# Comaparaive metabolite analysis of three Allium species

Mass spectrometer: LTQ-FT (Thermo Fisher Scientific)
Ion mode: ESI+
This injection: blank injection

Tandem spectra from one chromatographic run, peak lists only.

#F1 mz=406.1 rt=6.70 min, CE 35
"316.8","100.0"
"391.1","50.9"
"362.9","35.6"
"350.8","30.6"
"315.8","28.8"
"364.9","26.4"
"387.8","19.2"
"365.8","17.7"
"405.8","17.1"
"392.0","15.6"

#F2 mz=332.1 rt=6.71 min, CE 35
"291.1","100.0"
"332.0","35.0"
"316.4","34.3"
"317.2","33.9"
"308.5","33.7"
"304.0","31.9"
"302.9","26.6"
"286.1","26.3"
"288.1","23.8"
"314.4","20.5"

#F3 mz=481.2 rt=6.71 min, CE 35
"439.8","100.0"
"434.9","3.8"
"465.9","3.7"
"457.4","2.7"

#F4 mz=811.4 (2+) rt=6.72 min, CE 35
"736.5","100.0"
"680.5","27.7"
"679.8","25.6"
"737.6","20.4"
"788.2","16.4"
"1164.5","15.7"
"666.2","12.8"
"1165.6","11.1"
"722.6","11.0"
"793.2","7.6"

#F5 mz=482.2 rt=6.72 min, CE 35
"440.9","100.0"
"467.0","28.6"
"435.8","22.1"
"440.3","13.9"
"453.3","13.1"
"466.3","9.3"
"437.2","8.5"
"458.3","7.8"
"438.2","6.6"
"463.8","6.3"

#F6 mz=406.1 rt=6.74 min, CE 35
"316.8","100.0"
"390.7","81.5"
"316.0","72.3"
"362.0","71.3"
"388.2","50.0"
"330.0","42.0"
"377.9","40.0"
"381.0","32.2"
"393.9","30.7"
"364.8","29.1"

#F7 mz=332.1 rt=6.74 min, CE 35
"291.0","100.0"
"317.0","46.5"
"304.0","45.7"
"286.0","32.5"
"289.0","28.3"
"305.9","26.7"
"313.6","26.4"
"305.1","20.8"
"276.2","20.3"
"306.8","19.9"

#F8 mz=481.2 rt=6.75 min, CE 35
"439.8","100.0"
"434.5","4.6"
"435.4","3.7"
"465.9","3.7"
"457.7","3.0"
"437.7","2.5"
"366.9","2.5"
"424.2","2.4"

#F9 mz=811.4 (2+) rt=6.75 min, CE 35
"736.6","100.0"
"680.1","47.8"
"788.1","16.3"
"1164.5","14.9"
"737.5","12.6"
"722.6","10.5"
"681.0","8.3"
"1165.5","8.1"
"666.5","8.0"
"1065.5","7.5"

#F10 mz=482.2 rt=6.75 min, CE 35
"440.9","100.0"
"467.0","38.1"
"436.0","22.3"
"440.2","15.2"
"437.8","12.9"
"466.3","12.4"
"439.0","8.3"
"457.0","6.0"
"482.0","5.8"
"464.7","5.6"

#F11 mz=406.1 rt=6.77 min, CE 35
"316.9","100.0"
"390.9","62.6"
"368.2","55.2"
"397.1","47.2"
"378.9","38.6"
"362.1","38.3"
"387.4","36.4"
"390.0","28.4"
"293.6","25.5"
"363.0","23.3"

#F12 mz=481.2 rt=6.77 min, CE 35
"439.8","100.0"
"457.1","6.4"
"466.2","4.8"
"434.9","3.4"
"462.9","2.9"
"440.5","2.7"
"465.1","2.4"

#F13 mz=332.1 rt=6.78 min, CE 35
"304.0","100.0"
"291.0","78.1"
"317.0","40.9"
"305.9","36.9"
"288.0","32.3"
"315.9","23.7"
"311.3","23.5"
"320.6","23.3"
"314.5","23.0"
"288.8","20.6"

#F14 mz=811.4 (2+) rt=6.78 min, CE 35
"736.6","100.0"
"680.1","45.8"
"788.1","20.8"
"737.5","19.6"
"1164.5","15.5"
"722.6","13.2"
"666.1","11.0"
"1165.5","10.3"
"1221.5","8.6"
"1065.5","8.3"

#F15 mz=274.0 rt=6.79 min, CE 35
"255.4","100.0"
"246.9","76.3"
"232.9","66.1"
"246.0","63.9"
"201.1","56.1"
"259.1","48.2"
"217.4","46.7"
"228.2","40.1"
"202.1","34.7"
"231.0","31.8"

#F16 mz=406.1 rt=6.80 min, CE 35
"316.9","100.0"
"315.9","29.9"
"391.1","29.5"
"382.9","28.7"
"393.9","27.2"
"360.0","24.9"
"388.0","24.1"
"364.9","23.4"
"368.1","22.4"
"398.0","21.5"

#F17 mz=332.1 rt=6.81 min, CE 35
"304.1","100.0"
"317.0","65.2"
"314.1","65.0"
"330.0","57.7"
"316.4","56.0"
"288.0","52.5"
"290.8","49.9"
"321.8","45.8"
"275.2","44.0"
"317.9","43.2"

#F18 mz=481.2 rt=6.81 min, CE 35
"439.8","100.0"
"435.0","6.7"
"465.9","6.1"
"463.4","3.6"
"457.2","3.1"
"440.5","3.1"
"441.4","2.6"
"411.0","2.1"
"464.9","2.1"
"437.8","2.1"

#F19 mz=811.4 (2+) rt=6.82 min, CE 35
"736.6","100.0"
"680.1","44.2"
"1164.5","19.1"
"788.1","17.8"
"737.4","16.2"
"666.1","12.2"
"722.7","11.0"
"1165.6","10.2"
"681.1","8.8"
"1065.5","6.6"

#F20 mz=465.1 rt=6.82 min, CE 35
"447.0","100.0"
"423.9","48.5"
"450.1","47.4"
"373.0","29.0"
"449.1","25.5"
"360.9","19.8"
"418.9","18.6"
"456.7","16.9"
"406.0","13.3"
"450.9","12.3"

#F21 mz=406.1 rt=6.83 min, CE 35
"316.9","100.0"
"362.9","33.1"
"315.9","30.9"
"361.7","21.7"
"377.8","16.9"
"360.1","15.1"
"365.7","14.2"
"388.2","12.9"
"364.8","12.3"
"390.8","10.7"

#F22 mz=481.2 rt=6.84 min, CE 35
"439.9","100.0"
"465.9","4.2"
"434.9","3.7"
"453.2","2.5"
"438.1","2.4"
"448.9","2.2"
"467.0","2.1"
"460.9","2.1"

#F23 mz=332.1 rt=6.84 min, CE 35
"290.9","100.0"
"303.8","62.4"
"286.0","35.2"
"308.6","34.0"
"313.9","32.8"
"304.7","26.6"
"288.0","25.9"
"301.8","21.9"
"288.9","17.8"
"317.0","17.2"

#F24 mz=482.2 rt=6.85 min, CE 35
"440.9","100.0"
"467.0","31.2"
"439.9","18.9"
"452.8","17.0"
"435.8","15.7"
"453.7","10.8"
"464.0","10.0"
"468.0","7.7"
"437.9","6.4"
"466.1","6.1"

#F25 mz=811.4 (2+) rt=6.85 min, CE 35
"737.0","100.0"
"680.1","75.1"
"736.3","64.7"
"1164.5","19.8"
"722.7","17.7"
"681.0","16.7"
"788.1","16.3"
"1165.4","15.9"
"666.1","15.7"
"738.0","9.6"

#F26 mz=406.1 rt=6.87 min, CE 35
"316.8","100.0"
"391.0","33.1"
"361.9","16.0"
"388.2","11.7"
"362.9","11.6"
"315.9","11.3"
"337.8","8.5"
"368.9","7.7"
"359.9","7.6"
"378.0","7.6"

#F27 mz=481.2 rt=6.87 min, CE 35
"440.0","100.0"
"466.0","11.8"
"439.3","10.8"
"457.6","5.2"
"443.2","3.6"
"437.8","3.6"
"434.5","3.5"
"463.5","2.8"
"445.0","2.7"
"466.9","2.5"

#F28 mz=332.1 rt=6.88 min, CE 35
"290.9","100.0"
"317.1","84.5"
"305.9","73.2"
"303.8","66.2"
"322.4","54.2"
"286.1","44.9"
"288.9","44.1"
"275.9","42.7"
"288.1","39.3"
"324.1","35.1"

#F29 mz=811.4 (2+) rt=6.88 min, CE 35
"736.6","100.0"
"680.1","50.9"
"737.6","16.8"
"1164.6","15.9"
"722.7","13.0"
"788.6","11.8"
"787.9","11.5"
"681.0","11.4"
"1165.5","10.3"
"666.6","7.9"

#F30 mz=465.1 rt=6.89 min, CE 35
"446.9","100.0"
"423.9","76.0"
"419.3","75.5"
"448.0","64.7"
"449.4","54.7"
"361.1","52.6"
"432.9","43.6"
"437.8","42.4"
"450.1","40.4"
"441.6","38.9"

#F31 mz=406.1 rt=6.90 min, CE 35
"316.9","100.0"
"316.0","24.2"
"388.2","22.9"
"390.9","16.5"
"379.8","15.9"
"362.0","15.4"
"377.7","11.4"
"364.8","11.2"
"319.0","10.1"
"390.1","8.9"

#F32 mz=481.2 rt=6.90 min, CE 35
"439.9","100.0"
"466.1","5.9"
"434.8","5.1"
"462.7","4.9"
"457.6","3.7"
"475.4","3.4"
"408.9","3.2"
"464.8","3.1"
"442.9","2.2"
"445.4","2.2"

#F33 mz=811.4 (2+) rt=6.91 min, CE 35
"736.6","100.0"
"680.1","50.5"
"737.5","19.3"
"1164.5","19.0"
"788.1","17.6"
"666.1","11.7"
"1165.6","10.3"
"723.0","9.1"
"793.5","7.9"
"1221.6","7.6"

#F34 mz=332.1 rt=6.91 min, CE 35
"313.9","100.0"
"290.9","96.6"
"303.9","71.8"
"317.0","68.0"
"306.0","32.5"
"289.1","27.0"
"324.3","21.5"
"325.0","19.9"
"321.9","18.2"
"285.8","15.8"

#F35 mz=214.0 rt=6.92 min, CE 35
"172.9","100.0"
"206.1","7.8"
"198.1","5.4"
"102.0","5.3"
"206.9","3.1"

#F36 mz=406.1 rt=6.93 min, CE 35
"316.8","100.0"
"315.7","28.6"
"390.9","27.1"
"362.1","11.1"
"362.8","10.7"
"391.8","9.8"
"380.0","9.1"
"383.1","9.1"
"387.2","9.0"
"350.3","9.0"

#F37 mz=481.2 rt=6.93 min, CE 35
"439.9","100.0"
"465.9","7.6"
"435.1","5.8"
"457.2","5.8"
"439.1","5.0"
"465.2","4.9"
"463.0","4.2"
"437.5","3.7"
"318.9","2.8"
"407.0","2.3"

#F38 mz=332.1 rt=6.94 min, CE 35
"290.9","100.0"
"317.1","37.8"
"285.8","32.9"
"304.0","32.6"
"306.0","30.9"
"261.3","22.8"
"288.8","22.3"
"311.2","18.2"
"324.2","16.8"
"286.8","15.9"

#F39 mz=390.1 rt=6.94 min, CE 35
"298.0","100.0"
"372.0","37.7"
"297.0","27.0"
"282.2","12.0"
"149.0","10.9"
"344.0","10.5"
"281.0","9.3"
"166.9","7.7"
"348.9","7.2"
"150.1","6.9"

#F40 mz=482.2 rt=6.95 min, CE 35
"440.8","100.0"
"467.1","28.3"
"435.9","13.6"
"463.9","13.3"
"466.4","10.1"
"446.8","9.0"
"458.5","8.3"
"438.0","7.3"
"423.0","7.3"
"449.4","7.2"

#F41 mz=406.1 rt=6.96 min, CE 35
"316.8","100.0"
"315.7","38.9"
"391.1","30.1"
"362.0","21.1"
"387.9","20.9"
"379.0","20.4"
"363.1","15.6"
"381.1","11.8"
"379.9","11.4"
"388.8","10.3"

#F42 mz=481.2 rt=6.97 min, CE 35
"439.9","100.0"
"434.9","3.7"
"466.0","2.3"
"465.1","2.3"
"462.9","2.1"

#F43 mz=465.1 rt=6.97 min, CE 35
"447.0","100.0"
"373.1","59.7"
"418.8","48.9"
"449.1","48.8"
"450.0","43.2"
"361.0","34.2"
"430.9","24.6"
"298.8","23.5"
"423.9","23.4"
"371.5","23.3"

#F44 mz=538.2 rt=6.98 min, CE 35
"520.8","100.0"
"519.8","65.3"
"281.1","38.5"
"505.0","32.3"
"282.1","27.7"
"491.9","26.6"
"283.2","18.8"
"522.0","17.7"
"496.8","16.0"
"471.6","10.5"

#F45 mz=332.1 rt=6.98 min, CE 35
"290.9","100.0"
"316.9","47.0"
"304.0","32.3"
"314.1","27.2"
"288.0","25.8"
"286.1","25.5"
"308.8","21.5"
"275.8","17.6"
"318.0","13.0"
"320.0","12.5"

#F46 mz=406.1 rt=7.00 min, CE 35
"316.9","100.0"
"315.9","19.8"
"392.6","13.5"
"390.8","12.4"
"362.7","12.3"
"337.1","10.8"
"393.8","9.1"
"388.4","8.2"
"365.0","8.0"
"396.9","7.6"

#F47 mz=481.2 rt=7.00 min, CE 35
"439.9","100.0"
"466.1","6.2"
"434.9","3.6"
"436.8","3.5"
"444.6","3.2"
"464.7","2.4"
"457.8","2.3"
"435.8","2.1"
"457.0","2.0"
"462.4","2.0"

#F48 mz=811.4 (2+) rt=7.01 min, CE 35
"736.6","100.0"
"680.5","28.6"
"679.8","27.3"
"737.5","21.0"
"788.1","14.7"
"1164.6","13.7"
"722.7","10.7"
"793.5","10.6"
"666.0","10.0"
"1165.6","9.8"

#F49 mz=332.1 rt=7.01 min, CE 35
"317.0","100.0"
"303.9","75.5"
"290.9","70.1"
"306.0","48.3"
"305.0","35.6"
"288.0","35.5"
"321.8","26.2"
"301.9","23.2"
"330.1","21.8"
"316.4","20.9"

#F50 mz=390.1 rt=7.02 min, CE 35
"298.0","100.0"
"371.8","41.1"
"282.1","25.2"
"297.0","21.5"
"375.0","16.5"
"344.1","14.5"
"307.9","10.2"
"358.1","10.1"
"353.9","7.1"
"149.0","6.8"

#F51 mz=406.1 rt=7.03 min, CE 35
"316.9","100.0"
"391.0","49.0"
"315.9","44.9"
"387.8","24.2"
"363.0","23.3"
"389.0","18.3"
"364.8","17.5"
"405.9","16.8"
"342.2","14.0"
"374.8","13.2"

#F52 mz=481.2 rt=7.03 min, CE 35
"439.9","100.0"
"466.1","7.2"
"462.7","6.3"
"457.8","5.3"
"434.7","3.7"
"454.9","3.4"
"445.0","2.9"
"453.6","2.8"
"443.1","2.5"
"436.9","2.5"

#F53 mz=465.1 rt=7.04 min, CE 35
"446.8","100.0"
"450.0","45.9"
"449.0","33.4"
"419.0","31.1"
"373.1","30.2"
"423.8","24.4"
"361.0","19.3"
"450.7","15.8"
"434.0","12.7"
"408.9","12.6"

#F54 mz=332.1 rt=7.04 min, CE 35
"290.9","100.0"
"303.9","43.8"
"286.2","38.5"
"304.7","31.6"
"317.0","27.2"
"305.7","26.6"
"287.9","25.7"
"308.7","24.6"
"323.1","23.8"
"276.5","21.8"

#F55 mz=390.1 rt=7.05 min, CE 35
"298.1","100.0"
"371.9","31.2"
"297.1","25.3"
"149.1","11.4"
"343.9","9.5"
"308.1","9.2"
"282.1","8.2"
"166.9","6.7"
"348.9","6.3"
"318.0","6.3"

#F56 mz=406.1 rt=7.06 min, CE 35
"390.8","100.0"
"317.0","84.8"
"387.7","53.7"
"315.9","44.6"
"383.1","38.8"
"361.8","36.2"
"405.9","29.2"
"362.9","26.5"
"349.9","24.6"
"369.5","23.9"

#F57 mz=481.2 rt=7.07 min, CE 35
"439.9","100.0"
"439.3","10.9"
"457.7","3.9"
"465.9","3.6"
"443.0","3.2"
"435.1","3.0"
"445.3","2.6"
"454.7","2.5"
"450.9","2.2"

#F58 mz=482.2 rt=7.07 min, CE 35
"441.0","100.0"
"467.1","44.3"
"440.4","42.9"
"435.6","31.2"
"453.1","19.2"
"463.8","15.6"
"437.4","15.6"
"438.7","13.2"
"466.2","13.2"
"350.1","9.3"

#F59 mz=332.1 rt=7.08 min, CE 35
"290.8","100.0"
"304.0","74.7"
"287.8","70.3"
"304.8","46.8"
"314.0","41.9"
"286.2","38.8"
"305.9","34.6"
"260.0","30.1"
"317.1","28.2"
"251.9","25.1"

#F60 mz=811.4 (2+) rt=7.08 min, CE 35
"736.6","100.0"
"680.1","47.9"
"737.6","17.5"
"1164.6","14.0"
"788.5","10.6"
"793.5","9.9"
"787.9","9.6"
"681.1","9.5"
"723.1","9.1"
"1165.6","7.7"
